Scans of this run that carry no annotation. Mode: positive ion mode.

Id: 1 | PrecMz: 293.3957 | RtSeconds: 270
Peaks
98.988[623]
130.997[467]
141.105[597]
141.122[389]
142.119[999]
160.133[532]
161.135[454]
204.998[506]
211.953[545]
214.881[571]
219.272[65]
221.047[493]
226.961[649]
227.105[272]
251.952[545]
253.008[363]
260.211[182]
266.060[713]
273.217[467]
291.186[376]
//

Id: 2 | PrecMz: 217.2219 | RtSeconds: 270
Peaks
117.068[883]
130.999[384]
139.000[999]
177.006[806]
178.925[672]
196.995[749]
215.047[519]
//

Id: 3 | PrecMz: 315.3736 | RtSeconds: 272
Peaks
149.013[777]
220.993[685]
223.208[574]
224.065[999]
239.039[611]
247.039[388]
253.096[185]
254.932[685]
257.043[833]
257.177[629]
264.051[648]
313.220[740]
313.280[833]
//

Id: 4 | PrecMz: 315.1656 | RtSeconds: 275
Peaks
105.033[999]
146.929[693]
147.961[285]
183.964[632]
203.071[509]
221.026[774]
252.944[713]
258.024[611]
258.897[978]
283.188[754]
313.211[897]
313.238[774]
315.167[795]
//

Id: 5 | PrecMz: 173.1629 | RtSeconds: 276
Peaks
113.020[653]
115.024[999]
130.002[673]
131.004[749]
133.055[731]
150.965[615]
158.113[769]
162.852[846]
171.131[865]
//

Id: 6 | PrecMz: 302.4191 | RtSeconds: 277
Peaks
116.046[640]
131.002[562]
135.117[702]
137.097[624]
187.094[390]
189.122[687]
194.967[812]
229.028[125]
236.168[578]
236.232[749]
237.240[515]
245.029[406]
245.116[546]
266.180[546]
266.244[999]
267.249[437]
284.254[624]
300.247[515]
//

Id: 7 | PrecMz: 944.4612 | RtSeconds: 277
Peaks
144.929[890]
262.988[545]
327.000[490]
338.898[581]
395.960[690]
449.199[636]
498.931[999]
501.040[545]
520.058[600]
552.957[708]
632.646[581]
663.882[563]
668.870[472]
708.891[781]
739.903[617]
745.804[581]
746.037[600]
766.745[726]
772.121[617]
810.885[763]
816.095[617]
855.811[690]
859.004[600]
879.974[600]
884.850[563]
923.923[636]
925.569[563]
941.913[508]
//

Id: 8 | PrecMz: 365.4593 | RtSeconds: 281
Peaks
133.089[708]
151.827[91]
158.960[345]
164.111[545]
222.998[999]
225.934[690]
235.903[745]
240.231[726]
262.208[654]
263.224[418]
276.928[690]
304.235[708]
306.008[726]
306.973[381]
307.266[599]
308.271[527]
320.100[508]
//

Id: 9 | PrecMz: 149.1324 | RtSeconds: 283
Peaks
77.106[405]
100.962[304]
114.093[405]
121.092[268]
128.013[239]
129.114[319]
130.083[384]
132.065[326]
133.072[261]
133.963[311]
138.122[463]
146.980[999]
147.092[297]
//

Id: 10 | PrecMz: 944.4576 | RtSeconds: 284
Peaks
135.004[596]
158.028[672]
158.960[615]
177.056[634]
365.287[749]
375.007[999]
382.332[596]
383.010[941]
395.806[596]
421.890[749]
462.869[576]
493.351[634]
540.919[903]
566.813[653]
606.859[557]
648.849[576]
718.561[691]
736.055[615]
747.354[596]
752.377[615]
758.875[596]
787.876[596]
791.779[711]
792.227[653]
806.906[749]
852.073[653]
867.886[596]
900.910[634]
//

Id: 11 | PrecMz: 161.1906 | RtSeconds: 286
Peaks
95.088[999]
97.966[563]
98.959[654]
101.874[363]
114.966[708]
116.106[545]
118.063[618]
121.109[618]
131.063[690]
141.957[744]
142.097[581]
143.996[744]
145.927[817]
146.090[944]
146.953[944]
//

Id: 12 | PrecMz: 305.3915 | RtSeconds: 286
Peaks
161.132[952]
224.879[999]
230.062[999]
231.967[999]
241.179[976]
262.959[976]
266.206[558]
270.796[952]
285.254[651]
289.704[139]
//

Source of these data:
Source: Homo sapiens
Acquired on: maXis
Sample: method: electrospray ionization (positive), C18 reverse phase, maXis Impact; extract: ethanol-water (1:1); clinical group: healthy; material: skin swab
Data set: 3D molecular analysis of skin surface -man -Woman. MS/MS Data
